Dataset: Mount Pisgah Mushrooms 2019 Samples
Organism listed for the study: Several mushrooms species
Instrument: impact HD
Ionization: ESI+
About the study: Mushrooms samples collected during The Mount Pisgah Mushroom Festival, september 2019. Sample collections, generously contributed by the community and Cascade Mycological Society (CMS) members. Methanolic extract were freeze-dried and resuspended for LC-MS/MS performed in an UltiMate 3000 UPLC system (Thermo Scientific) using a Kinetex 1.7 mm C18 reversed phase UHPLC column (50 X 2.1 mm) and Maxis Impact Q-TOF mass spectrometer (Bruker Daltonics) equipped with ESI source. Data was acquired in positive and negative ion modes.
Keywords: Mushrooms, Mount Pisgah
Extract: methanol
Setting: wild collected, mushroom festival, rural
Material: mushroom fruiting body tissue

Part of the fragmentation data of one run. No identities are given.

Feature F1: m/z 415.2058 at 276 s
- strong [10-100%]: 119.0616	120.0628	135.0594	347.1838	359.2087	411.1954
- weak [0-10%]: 70.0336	91.0273	104.0338	105.0416	107.0575	163.1258	245.0895	329.1622	349.1964	365.1905	375.1768	381.1934	391.1335

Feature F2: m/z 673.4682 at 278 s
- strong [10-100%]: 149.1093	282.2697	291.2211	292.2239	318.2906	319.2928	335.2099	340.2733
- weak [0-10%]: 175.1355	300.2812	301.2025	301.2533	329.2870	336.2041	337.2258	341.2768	353.1539	353.2153	357.2008	359.2205	437.1859	671.4505

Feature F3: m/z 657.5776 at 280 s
- strong [10-100%]: 185.0805	186.0877	230.0802	340.2721	341.2763	578.4061	579.4153	614.4414	622.4097
- weak [0-10%]: 187.0841	231.0837	232.0716	318.2935	338.2699	343.1199	521.3583	522.3886	537.6553	560.3862	563.3904	615.4376	655.3353

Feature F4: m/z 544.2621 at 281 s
- strong [10-100%]: 120.9420	207.9810	337.2653	338.2686
- weak [0-10%]: 69.0398	81.0404	95.0586	107.0600	109.0748	109.9954	135.0948	208.9858	457.2252	473.1938	544.2636

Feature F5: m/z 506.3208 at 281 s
- strong [10-100%]: 104.0807	184.0548	506.3202
- weak [0-10%]: 86.0682	124.9752	185.0566	299.2462	323.2468	419.2120	488.3097

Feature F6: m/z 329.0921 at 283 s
- strong [10-100%]: 285.0629	286.0679	296.0569	313.0617	314.0666	315.0698	329.0933
- weak [0-10%]: 95.0605	121.0034	172.0955	284.0546	297.0659	299.0466

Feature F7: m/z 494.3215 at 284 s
- strong [10-100%]: 104.0806	184.0547	494.3203
- weak [0-10%]: 86.0679	124.9764	185.0580	258.0941	311.2473	405.2542	476.3105

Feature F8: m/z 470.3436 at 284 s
- strong [10-100%]: 236.1342	237.1393	452.3332	470.3428
- weak [0-10%]: 144.0791	238.1366	408.3416	453.3367	468.3772

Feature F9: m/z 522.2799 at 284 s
- strong [10-100%]: 154.9894	173.0010	263.2241	337.2644	338.2680	350.2601
- weak [0-10%]: 88.0111	95.0580	98.9575	106.0242	109.0752	123.0927	135.0930	161.1115	245.2121	264.2263	339.2716	351.2646

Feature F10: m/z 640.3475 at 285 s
- strong [10-100%]: 277.2413	305.2373	313.2648	337.2636	338.2672	556.3047
- weak [0-10%]: 95.0596	140.0486	149.1110	154.9905	188.0718	220.0188	259.2296	287.2272	294.0614	314.2689	323.2470	455.1815	468.3551	473.1973	538.2921	557.3079

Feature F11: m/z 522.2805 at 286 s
- strong [10-100%]: 98.9573	154.9890	173.0011	184.0548	263.2236	337.2646	338.2675	350.2592
- weak [0-10%]: 81.0408	88.0110	95.0585	106.0236	109.0757	121.0772	149.1094	161.1120	167.9592	245.2124	339.2707	351.2632	473.1939	479.2070

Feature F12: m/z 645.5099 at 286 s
- strong [10-100%]: 149.1106	277.2397	278.2441	305.2364
- weak [0-10%]: 109.0761	135.0934	163.1285	177.1434	189.1438	259.2262	287.2239	306.2409	323.2468	473.1881
